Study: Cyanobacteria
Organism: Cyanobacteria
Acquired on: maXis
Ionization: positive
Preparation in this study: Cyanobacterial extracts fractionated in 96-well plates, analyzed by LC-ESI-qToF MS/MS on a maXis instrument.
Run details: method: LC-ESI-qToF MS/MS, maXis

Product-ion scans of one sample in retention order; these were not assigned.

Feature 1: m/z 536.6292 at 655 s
226.9457 (100), 260.2977 (52), 284.2917 (61), 327.3480 (37), 362.9225 (45), 402.8046 (45), 439.5036 (45), 462.1716 (48), 471.7974 (41), 489.8042 (82), 533.6892 (46), 534.3183 (39), 534.3807 (80), 534.5890 (52)

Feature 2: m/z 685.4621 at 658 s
137.1101 (30), 226.9494 (100), 243.9431 (33), 362.9252 (60), 373.3662 (28), 375.3187 (33), 401.9574 (35), 430.9096 (31), 475.8566 (28), 490.2131 (28), 522.6014 (38), 566.8917 (38), 580.3580 (36), 634.8575 (28)

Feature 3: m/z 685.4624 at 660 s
158.9670 (33), 226.9499 (100), 233.9058 (28), 243.1768 (32), 301.2103 (30), 320.8633 (41), 362.9204 (28), 430.9080 (32), 539.8965 (27), 616.1911 (27), 664.4786 (28), 668.5329 (33), 683.4295 (50), 683.5050 (44)

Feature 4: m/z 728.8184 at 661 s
158.9608 (8), 184.8868 (7), 235.1342 (7), 252.8761 (21), 320.8645 (17), 321.8644 (9), 376.2451 (6), 430.9175 (9), 663.8169 (6), 683.2647 (6), 685.4382 (100), 685.8112 (6), 686.4394 (50), 687.4440 (6)

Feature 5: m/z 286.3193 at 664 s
67.9114 (9), 89.8637 (10), 107.9655 (9), 150.9330 (9), 178.1010 (8), 184.8885 (12), 218.0546 (8), 236.9579 (10), 247.0764 (10), 266.1298 (8), 266.2759 (10), 268.2739 (12), 284.2911 (100), 284.3348 (14)

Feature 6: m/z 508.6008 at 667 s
226.9496 (71), 232.1237 (49), 306.8948 (58), 320.8620 (50), 336.8260 (40), 409.3791 (43), 430.9041 (42), 439.1414 (78), 439.2090 (40), 441.2962 (59), 453.7829 (55), 471.7877 (66), 482.3118 (49), 506.5558 (100)

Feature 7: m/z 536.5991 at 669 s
200.0273 (55), 267.8279 (52), 283.2757 (48), 284.2918 (100), 285.2926 (88), 287.7926 (51), 325.8240 (67), 366.1386 (49), 426.7932 (47), 430.3326 (47), 441.2894 (52), 453.7809 (85), 493.5523 (52), 499.2712 (53)

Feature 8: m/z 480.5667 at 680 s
129.9889 (48), 229.2292 (32), 256.2607 (100), 256.3024 (63), 280.0823 (33), 284.2951 (37), 285.2961 (41), 286.7098 (44), 314.3264 (37), 377.7578 (46), 401.1817 (50), 432.7929 (33), 438.4968 (34), 478.5564 (38)

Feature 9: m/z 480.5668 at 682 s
226.9310 (26), 228.2254 (32), 242.2852 (48), 256.2602 (100), 256.2990 (36), 277.1849 (26), 280.0853 (24), 298.3067 (24), 381.3015 (32), 382.3010 (32), 408.4294 (24), 415.2111 (25), 433.1610 (29), 445.2658 (25)

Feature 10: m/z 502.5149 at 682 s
184.8869 (100), 223.1364 (45), 227.9501 (57), 296.9812 (42), 301.2151 (42), 320.3036 (41), 320.8612 (74), 362.9181 (49), 363.9365 (49), 388.8631 (47), 455.3347 (48), 473.1657 (45), 499.3679 (56), 500.5151 (78)

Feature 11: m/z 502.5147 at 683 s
93.0734 (30), 163.0262 (28), 184.8866 (41), 226.9491 (64), 227.9485 (25), 298.9182 (25), 320.8596 (31), 334.8212 (29), 363.9491 (38), 414.7787 (25), 464.3506 (25), 478.3423 (30), 485.3853 (30), 500.5134 (100)

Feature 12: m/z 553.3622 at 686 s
150.0251 (9), 211.2174 (6), 227.2526 (6), 228.1236 (7), 241.2736 (7), 257.2985 (7), 420.8888 (8), 441.2646 (7), 442.2258 (11), 497.2782 (100), 498.2809 (45), 516.5425 (7), 550.6213 (8), 551.3427 (7)

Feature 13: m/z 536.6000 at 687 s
138.1318 (67), 158.9655 (99), 284.2872 (100), 325.8232 (67), 471.7762 (81), 492.5126 (69), 517.2966 (67), 520.5611 (95), 533.3341 (70), 533.4391 (67), 533.8267 (88), 534.4628 (76), 534.5965 (96), 534.8273 (95)

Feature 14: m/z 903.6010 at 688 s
158.9608 (18), 226.9486 (100), 362.9218 (23), 430.9093 (20), 460.2227 (22), 461.2213 (27), 492.2452 (28), 519.2355 (29), 520.2424 (42), 575.2621 (22), 606.2795 (32), 607.2721 (27), 634.8721 (46), 702.8607 (22)

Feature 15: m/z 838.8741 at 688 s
158.9662 (15), 159.9598 (10), 226.9491 (100), 352.2303 (10), 362.9247 (20), 430.9124 (22), 498.8877 (13), 522.5975 (10), 566.8848 (25), 634.8692 (16), 702.8715 (22), 770.8484 (12), 821.7108 (11), 836.6096 (14)

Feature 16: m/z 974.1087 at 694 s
191.1043 (8), 226.9486 (51), 242.9303 (8), 362.9222 (21), 430.9066 (10), 432.9254 (8), 494.5645 (100), 495.5640 (53), 522.5934 (55), 523.6010 (32), 561.3580 (8), 702.8599 (29), 770.8531 (7), 838.8334 (7)

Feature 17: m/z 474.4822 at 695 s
189.1223 (35), 220.1107 (39), 260.8987 (38), 287.0326 (41), 288.0316 (47), 389.9896 (51), 429.0154 (43), 458.3076 (48), 471.3274 (59), 472.3219 (92), 472.3911 (46), 472.4804 (100)

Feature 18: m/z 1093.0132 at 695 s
226.9494 (31), 460.2252 (29), 492.2459 (86), 519.2366 (21), 520.2446 (54), 521.2468 (16), 531.2367 (24), 532.2360 (29), 559.2293 (21), 560.2363 (18), 591.2581 (100), 592.2645 (74), 593.2597 (16), 1090.9684 (19)

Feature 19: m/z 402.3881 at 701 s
107.0716 (39), 117.0585 (41), 132.0776 (39), 150.0873 (100), 200.8663 (32), 235.1440 (40), 285.8128 (33), 365.0107 (43), 400.3358 (33)

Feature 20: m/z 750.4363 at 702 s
158.9592 (13), 226.9486 (20), 311.1501 (10), 366.9051 (9), 430.8884 (12), 566.4270 (9), 685.4368 (11), 709.3779 (100), 710.3788 (62), 710.4446 (9), 711.3736 (86), 712.3688 (30), 746.8553 (21), 748.5194 (11)

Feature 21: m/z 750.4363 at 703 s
216.9176 (9), 226.9469 (10), 388.8491 (8), 430.9076 (11), 447.9011 (11), 560.4304 (8), 693.3334 (8), 709.3738 (100), 710.3775 (52), 711.3702 (67), 712.3721 (20), 713.3670 (13), 746.8343 (8), 747.4822 (8)

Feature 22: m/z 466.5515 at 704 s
158.9636 (53), 216.9277 (27), 226.2511 (31), 226.9469 (83), 242.2809 (30), 243.9454 (34), 265.9512 (29), 425.1494 (25), 434.4210 (26), 439.3926 (28), 463.2997 (56), 464.3067 (27), 464.3804 (33), 464.5143 (100)

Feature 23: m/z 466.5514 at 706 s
226.9493 (100), 297.2383 (63), 301.1769 (71), 463.2728 (78), 464.2758 (71), 464.5058 (53)

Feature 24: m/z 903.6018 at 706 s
146.1158 (12), 158.9610 (28), 226.9474 (100), 362.9278 (26), 430.9136 (16), 498.8911 (13), 521.2417 (13), 566.2616 (13), 566.8833 (12), 594.2849 (14), 627.2322 (13), 634.8734 (13), 770.8369 (19), 839.3843 (11)

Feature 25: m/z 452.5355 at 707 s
88.0691 (54), 106.9628 (60), 113.1406 (85), 187.0390 (100), 216.9182 (70), 218.9200 (55), 228.2246 (66), 242.2852 (61), 257.3172 (67), 261.0213 (87), 282.3148 (55), 349.3381 (72), 382.3020 (60), 450.5185 (57)

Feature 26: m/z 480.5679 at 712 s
198.2276 (48), 226.9684 (41), 228.2414 (36), 254.2846 (37), 256.2658 (100), 338.3635 (41), 340.3912 (35), 369.2083 (44), 411.2437 (36), 441.2939 (36), 464.5134 (26), 475.7690 (35), 477.4419 (52)

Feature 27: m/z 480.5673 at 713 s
74.0972 (54), 189.8656 (47), 207.0955 (64), 228.2590 (50), 256.2646 (55), 347.4182 (55), 380.4244 (46), 441.2983 (51), 447.0872 (59), 462.5246 (100), 477.3757 (51), 478.1283 (51), 478.5244 (66), 478.7944 (46)

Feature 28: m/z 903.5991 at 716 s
158.9616 (26), 226.9487 (100), 362.9223 (55), 430.9110 (39), 492.2483 (20), 515.2390 (26), 575.2672 (91), 576.2658 (40), 594.2837 (26), 634.8728 (28), 661.3015 (62), 662.3089 (31), 702.8604 (23), 770.8476 (37)

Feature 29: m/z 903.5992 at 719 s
158.9621 (25), 226.9490 (100), 362.9218 (41), 430.9171 (26), 498.8998 (37), 547.2678 (24), 566.8934 (33), 575.2650 (72), 634.8782 (38), 661.3002 (57), 662.3071 (37), 702.8674 (51), 770.8528 (62), 885.5417 (25)

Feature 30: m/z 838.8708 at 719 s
158.9642 (37), 207.1045 (9), 226.9502 (100), 243.9435 (9), 294.9339 (24), 362.9288 (15), 430.9145 (29), 469.9262 (10), 498.8917 (15), 566.8817 (19), 567.8893 (10), 634.8665 (16), 702.8638 (22), 770.8519 (19)
